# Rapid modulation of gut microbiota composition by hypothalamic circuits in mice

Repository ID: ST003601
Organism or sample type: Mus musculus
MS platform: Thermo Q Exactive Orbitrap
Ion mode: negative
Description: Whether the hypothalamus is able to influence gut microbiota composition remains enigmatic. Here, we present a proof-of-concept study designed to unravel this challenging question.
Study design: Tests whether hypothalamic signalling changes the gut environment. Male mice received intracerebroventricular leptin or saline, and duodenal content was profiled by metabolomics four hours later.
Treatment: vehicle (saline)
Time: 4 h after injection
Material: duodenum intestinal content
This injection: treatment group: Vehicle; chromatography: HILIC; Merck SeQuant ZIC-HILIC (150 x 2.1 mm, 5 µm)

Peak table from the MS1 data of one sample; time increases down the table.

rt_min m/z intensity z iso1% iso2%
1.84 177.041 7.0e4 - - -
1.89 480.279 6.5e5 - - -
1.89 374.164 6.3e5 - - -
1.89 317.034 6.2e5 - - -
1.89 269.024 4.9e5 - - -
1.89 545.278 4.9e5 - - -
1.89 499.272 3.9e5 - - -
1.89 307.086 3.8e5 - - -
1.89 527.267 3.7e5 - - -
1.89 376.180 2.6e5 - - -
1.89 360.185 2.5e5 - - -
1.89 189.078 1.7e5 - - -
1.89 389.091 1.3e5 - - -
1.89 160.843 7.1e4 - - -
1.89 160.898 6.8e4 - - -
1.89 205.055 5.5e4 - - -
1.95 362.164 5.0e5 - - -
1.95 251.059 4.6e5 - - -
1.95 180.880 4.1e5 - - -
1.95 222.012 2.9e5 - - -
1.95 223.010 2.7e5 - - -
1.95 319.122 2.6e5 - - -
1.95 541.247 9.1e4 - - -
2.00 165.043 8.0e5 - - -
2.00 476.247 2.8e5 - - -
2.00 595.276 1.7e5 - - -
2.00 223.101 1.6e5 - - -
2.05 390.159 6.8e5 - - -
2.05 151.044 5.0e5 - - -
2.05 83.014 5.0e5 - - -
2.05 412.180 4.0e5 - - -
2.05 127.005 3.8e5 - - -
2.05 378.159 3.4e5 - - -
2.05 101.025 3.4e5 - - -
2.05 157.015 3.3e5 - - -
2.05 607.260 3.2e5 - - -
2.05 60.254 3.1e5 - - -
2.05 291.036 2.6e5 - - -
2.05 478.317 2.5e5 - - -
2.05 303.091 2.4e5 - - -
2.05 287.002 2.0e5 - - -
2.05 91.991 1.8e5 - - -
2.11 593.245 4.2e5 - - -
2.11 74.025 2.1e5 - - -
2.11 383.171 1.9e5 - - -
2.11 368.937 1.8e5 - - -
2.11 258.025 1.4e5 - - -
2.11 366.940 1.3e5 - - -
2.11 112.991 9.0e4 - - -
2.11 191.995 5.4e4 - - -
2.16 631.350 6.3e5 1 39 -
2.16 367.087 6.0e5 - - -
2.16 367.013 3.7e5 - - -
2.16 339.094 3.4e5 - - -
2.16 182.982 3.3e5 - - -
2.16 442.230 2.8e5 1 33 -
2.16 117.057 2.8e5 - - -
2.16 142.052 2.5e5 - - -
2.16 179.003 1.4e5 - - -
2.16 109.042 4.5e4 - - -
2.22 778.571 7.2e5 - - -
2.22 272.125 4.3e5 - - -
2.22 464.302 4.2e5 - - -
2.22 268.997 4.0e5 - - -
2.22 181.019 2.8e5 - - -
2.22 182.998 2.6e5 - - -
2.22 841.506 2.1e5 - - -
2.22 90.981 1.3e5 - - -
2.22 136.971 4.1e4 - - -
2.27 491.228 7.7e5 - - -
2.27 181.052 5.3e5 - - -
2.27 308.100 3.0e5 - - -
2.27 515.305 3.0e5 1 30 -
2.27 202.073 2.7e5 - - -
2.27 366.144 1.6e5 - - -
2.27 645.329 1.3e5 - - -
2.27 427.234 8.1e4 - - -
2.27 223.046 4.7e4 - - -
2.33 229.054 7.8e5 - - -
2.33 388.180 6.2e5 1 17 -
2.33 188.003 5.9e5 - - -
2.33 229.120 3.8e5 - - -
2.33 209.013 3.5e5 - - -
2.33 454.267 2.8e5 - - -
2.33 374.128 2.8e5 - - -
2.33 330.167 2.7e5 - - -
2.33 442.191 2.4e5 - - -
2.33 381.229 2.3e5 - - -
2.33 150.981 2.2e5 - - -
2.33 289.020 2.1e5 - - -
2.33 531.299 2.0e5 - - -
2.33 383.230 1.8e5 - - -
2.33 356.154 1.8e5 - - -
2.33 249.008 1.6e5 - - -
2.33 387.168 7.6e4 - - -
2.33 73.971 7.3e4 - - -
2.33 397.246 6.4e4 - - -
2.33 384.149 6.2e4 - - -
2.33 72.993 5.8e4 - - -
2.33 375.276 5.5e4 - - -
2.38 347.135 6.2e5 - - -
2.38 503.213 5.1e5 - - -
2.38 132.869 4.8e5 - - -
2.38 362.164 3.8e5 - - -
2.38 295.049 3.5e5 - - -
2.38 390.196 3.4e5 1 26 -
2.38 793.505 3.3e5 1 38 -
2.38 279.014 3.1e5 - - -
2.38 450.198 2.8e5 - - -
2.38 423.179 2.1e5 - - -
2.38 417.214 2.0e5 1 28 -
2.38 242.947 1.8e5 - - -
2.38 178.000 1.2e5 - - -
2.38 223.058 1.1e5 - - -
2.38 815.487 1.1e5 - - -
2.38 283.086 1.0e5 - - -
2.38 439.070 8.0e4 - - -
2.38 102.021 7.3e4 - - -
2.38 144.068 6.8e4 - - -
2.38 169.015 6.5e4 - - -
2.38 118.052 4.1e4 - - -
2.38 126.930 3.9e4 - - -
2.44 179.036 8.1e5 - - -
2.44 495.223 2.0e5 1 37 -
2.44 357.178 1.6e5 - - -
2.44 795.519 1.1e5 - - -
2.44 393.154 1.0e5 - - -
2.44 244.944 9.7e4 - - -
2.44 443.251 7.1e4 - - -
2.44 156.068 3.9e4 - - -
2.50 197.976 5.2e5 - - -
2.50 411.203 3.3e5 - - -
2.50 178.967 2.7e5 - - -
2.50 451.198 1.9e5 - - -
2.55 431.229 7.3e5 1 22 -
2.55 196.987 5.4e5 - - -
2.55 169.052 3.9e5 - - -
2.55 182.981 3.7e5 - - -
2.55 145.063 3.6e5 - - -
2.55 413.218 2.8e5 1 25 -
2.55 99.010 2.7e5 - - -
2.55 445.208 2.7e5 - - -
2.55 385.187 2.4e5 - - -
2.55 183.005 1.4e5 - - -
2.55 100.935 1.0e5 - - -
2.55 579.390 9.7e4 - - -
2.55 118.017 7.8e4 - - -
2.55 233.103 7.3e4 - - -
2.55 265.039 6.9e4 - - -
2.55 114.021 6.9e4 - - -
2.55 261.019 4.7e4 - - -
2.55 110.026 4.6e4 - - -
2.61 190.019 7.8e5 - - -
2.61 427.198 6.7e5 1 17 -
2.61 133.016 6.3e5 - - -
2.61 538.320 6.1e5 - - -
2.61 262.002 5.7e5 - - -
2.61 529.283 5.6e5 1 26 -
2.61 207.052 5.5e5 - - -
2.61 401.205 5.3e5 - - -
2.61 545.278 5.0e5 1 29 -
2.61 130.931 5.0e5 - - -
2.61 501.288 4.6e5 - - -
2.61 181.019 4.3e5 - - -
2.61 540.336 4.2e5 - - -
2.61 251.060 4.2e5 - - -
2.61 492.242 4.0e5 1 34 -
2.61 80.966 3.9e5 - - -
2.61 723.499 3.7e5 - - -
2.61 273.038 3.7e5 - - -
2.61 499.273 3.3e5 - - -
2.61 378.196 3.3e5 - - -
2.61 513.252 3.2e5 - - -
2.61 245.984 3.2e5 - - -
2.61 83.026 3.2e5 - - -
2.61 254.015 3.0e5 - - -
2.61 84.010 3.0e5 - - -
2.61 304.122 2.9e5 - - -
2.61 376.180 2.8e5 - - -
2.61 318.102 2.7e5 - - -
2.61 306.138 2.6e5 - - -
2.61 128.019 2.5e5 - - -
2.61 79.957 2.4e5 - - -
2.61 348.149 2.3e5 - - -
2.61 103.005 2.3e5 - - -
2.61 177.024 2.3e5 - - -
2.61 82.947 2.2e5 - - -
2.61 206.997 2.2e5 - - -
2.61 202.073 2.1e5 - - -
2.61 144.925 2.1e5 - - -
2.61 221.031 2.1e5 - - -
2.61 96.010 2.1e5 - - -
2.61 155.000 2.0e5 - - -
2.61 386.164 1.7e5 - - -
2.61 259.022 1.6e5 - - -
2.61 115.041 1.5e5 - - -
2.61 389.164 1.5e5 - - -
2.61 767.491 1.4e5 - - -
2.61 410.168 1.4e5 - - -
2.61 369.214 1.4e5 - - -
2.61 403.198 1.4e5 - - -
2.61 408.134 1.4e5 - - -
2.61 552.299 1.3e5 - - -
2.61 265.148 1.3e5 - - -
2.61 203.057 1.3e5 - - -
2.61 298.070 1.2e5 - - -
2.61 116.908 1.2e5 - - -
2.61 110.977 1.2e5 - - -
2.61 144.993 1.2e5 - - -
2.61 124.072 1.1e5 - - -
2.61 509.240 1.1e5 - - -
2.61 311.169 1.1e5 - - -
2.61 139.005 1.1e5 - - -
2.61 84.944 1.0e5 - - -
2.61 346.133 9.9e4 - - -
2.61 359.172 9.6e4 - - -
2.61 255.018 9.4e4 - - -
2.61 325.184 9.4e4 - - -
2.61 332.118 9.3e4 - - -
2.61 391.270 8.1e4 - - -
2.61 126.021 7.7e4 - - -
2.61 72.993 7.4e4 - - -
2.61 607.349 7.3e4 - - -
2.61 143.036 6.6e4 - - -
2.61 358.133 6.4e4 - - -
2.61 140.037 6.3e4 - - -
2.61 106.006 6.3e4 - - -
2.61 69.009 6.2e4 - - -
2.61 220.963 6.1e4 - - -
2.61 100.005 6.0e4 - - -
2.61 125.001 5.6e4 - - -
2.61 138.972 5.6e4 - - -
2.61 205.072 5.5e4 - - -
2.61 136.971 5.0e4 - - -
2.61 327.233 4.5e4 - - -
2.61 215.056 4.4e4 - - -
2.66 250.068 5.2e5 - - -
2.66 290.107 4.5e5 - - -
2.66 84.952 4.5e5 - - -
2.66 246.992 3.6e5 - - -
2.66 510.289 3.1e5 - - -
2.66 647.345 2.9e5 1 53 -
2.66 225.046 2.6e5 - - -
2.66 352.122 2.3e5 - - -
2.66 390.160 1.9e5 - - -
2.66 137.037 1.3e5 - - -
2.66 226.987 1.2e5 - - -
2.66 235.065 1.0e5 - - -
2.66 163.041 9.7e4 - - -
2.66 803.525 9.0e4 - - -
2.66 508.237 7.5e4 - - -
2.66 195.034 6.8e4 - - -
2.66 609.367 6.5e4 - - -
2.66 172.027 5.7e4 - - -
2.66 137.000 4.6e4 - - -
2.71 431.192 4.9e5 - - -
2.71 188.057 2.0e5 - - -
2.71 496.236 1.3e5 - - -
2.71 688.303 5.2e4 - - -
2.77 134.051 3.9e5 - - -
2.77 419.229 2.9e5 - - -
2.77 308.099 2.4e5 - - -
2.77 414.199 2.1e5 - - -
2.77 193.051 1.8e5 - - -
2.77 229.006 1.7e5 - - -
2.77 164.013 1.2e5 - - -
2.77 191.032 6.3e4 - - -
2.77 174.042 5.8e4 - - -
2.82 190.073 3.4e5 - - -
2.82 507.223 2.5e5 - - -
2.82 138.057 2.1e5 - - -
2.82 699.500 1.6e5 1 38 -
2.82 244.028 9.2e4 - - -
2.82 91.011 9.0e4 - - -
2.82 182.976 8.2e4 - - -
2.82 314.172 4.4e4 - - -
2.82 391.163 3.3e4 - - -
2.88 215.104 5.2e5 - - -
2.88 261.007 4.8e5 - - -
2.88 429.177 4.3e5 1 18 -
2.88 487.237 3.5e5 1 24 -
2.88 328.188 3.5e5 1 25 -
2.88 175.026 3.2e5 - - -
2.88 195.070 1.5e5 - - -
2.88 322.133 7.6e4 - - -
2.88 248.023 4.9e4 - - -
2.88 227.104 4.7e4 - - -
2.88 250.075 4.6e4 - - -
2.88 115.922 4.3e4 - - -
2.88 126.930 3.9e4 - - -
2.88 153.032 3.8e4 - - -
2.93 320.117 5.2e5 1 15 -
2.93 429.213 3.2e5 - - -
2.93 401.182 2.2e5 - - -
2.93 509.275 1.2e5 - - -
2.93 405.213 1.2e5 - - -
2.93 287.008 1.1e5 - - -
2.93 348.047 8.8e4 - - -
2.93 254.049 6.7e4 - - -
2.93 502.292 5.5e4 - - -
2.93 114.991 4.4e4 - - -
2.93 125.037 4.0e4 - - -
2.93 490.226 2.8e4 - - -
2.99 159.031 7.8e5 - - -
2.99 231.099 6.0e5 - - -
2.99 91.001 5.4e5 - - -
2.99 278.107 5.1e5 - - -
2.99 160.042 2.6e5 - - -
2.99 647.345 2.1e5 - - -
2.99 336.149 1.3e5 - - -
2.99 268.997 1.2e5 - - -
2.99 183.005 1.0e5 - - -
2.99 273.109 8.6e4 - - -
2.99 122.026 4.2e4 - - -
3.04 719.324 7.9e5 - - -
3.04 705.344 5.7e5 - - -
3.04 91.002 5.5e5 - - -
3.04 182.982 3.8e5 - - -
3.04 441.177 3.3e5 - - -
3.04 372.076 2.2e5 - - -
3.04 188.036 1.5e5 - - -
3.04 479.192 7.8e4 - - -
3.04 187.026 7.5e4 - - -
3.04 172.063 7.2e4 - - -
3.04 326.089 5.1e4 - - -
3.04 139.016 2.9e4 - - -
3.10 333.958 3.8e5 - - -
3.10 229.006 1.9e5 - - -
3.10 193.036 1.6e5 - - -
3.10 130.052 1.5e5 - - -
3.10 343.082 1.3e5 - - -
3.10 366.985 1.0e5 - - -
3.10 91.009 9.5e4 - - -
3.15 433.208 4.4e5 - - -
3.15 303.083 8.6e4 - - -
3.15 91.013 4.7e4 - - -
3.20 545.190 1.5e5 - - -
3.20 95.952 4.9e4 - - -
3.26 110.981 7.3e5 - - -
3.26 624.253 4.7e5 - - -
3.26 110.971 3.2e5 - - -
3.26 303.003 3.1e5 - - -
3.26 318.932 2.5e5 - - -
3.26 197.991 2.3e5 - - -
3.26 111.008 1.9e5 - - -
3.26 133.993 1.8e5 - - -
3.26 135.021 5.7e4 - - -
3.31 513.304 6.6e5 - - -
3.31 393.065 5.8e5 - - -
3.31 245.013 4.6e5 - - -
3.31 128.321 3.8e5 - - -
3.31 136.992 3.7e5 - - -
3.31 494.258 3.4e5 - - -
3.31 511.958 3.2e5 - - -
3.31 194.046 2.6e5 - - -
3.31 246.992 2.6e5 - - -
3.31 485.221 2.3e5 - - -
3.31 445.208 2.3e5 - - -
3.31 296.982 2.1e5 - - -
3.31 79.953 1.8e5 - - -
3.31 134.896 1.6e5 - - -
3.31 122.977 1.6e5 - - -
3.31 118.905 1.5e5 - - -
3.31 294.102 9.9e4 - - -
3.31 124.016 9.1e4 - - -
3.31 265.148 8.9e4 - - -
3.31 84.991 8.7e4 - - -
3.37 320.117 5.3e5 - - -
3.37 323.060 4.9e5 - - -
3.37 545.277 3.6e5 1 35 -
3.37 375.166 3.1e5 - - -
3.37 527.266 3.1e5 - - -
3.37 308.117 2.5e5 - - -
3.37 261.007 2.4e5 - - -
3.37 199.073 1.7e5 - - -
3.37 332.117 1.2e5 - - -
3.37 271.903 5.0e4 - - -
3.37 118.052 4.7e4 - - -
3.42 91.991 1.7e5 - - -
3.42 193.018 1.4e5 - - -
3.47 498.252 8.1e5 1 25 -
3.47 247.003 5.2e5 - - -
3.47 685.341 3.8e5 - - -
3.47 318.113 1.4e5 - - -
3.47 362.165 9.4e4 - - -
3.47 318.102 9.2e4 - - -
3.47 214.019 8.1e4 - - -
3.47 238.022 5.9e4 - - -
3.47 159.067 4.0e4 - - -
3.53 209.042 5.4e5 1 12 -
3.53 365.070 5.0e5 1 23 -
3.53 239.078 3.8e5 - - -
3.53 218.013 2.9e5 - - -
3.53 144.068 2.8e5 - - -
3.53 251.052 2.1e5 - - -
3.53 695.468 2.1e5 1 47 -
3.53 210.008 1.5e5 - - -
3.53 393.196 1.4e5 - - -
3.53 510.289 1.2e5 - - -
3.53 183.005 1.1e5 - - -
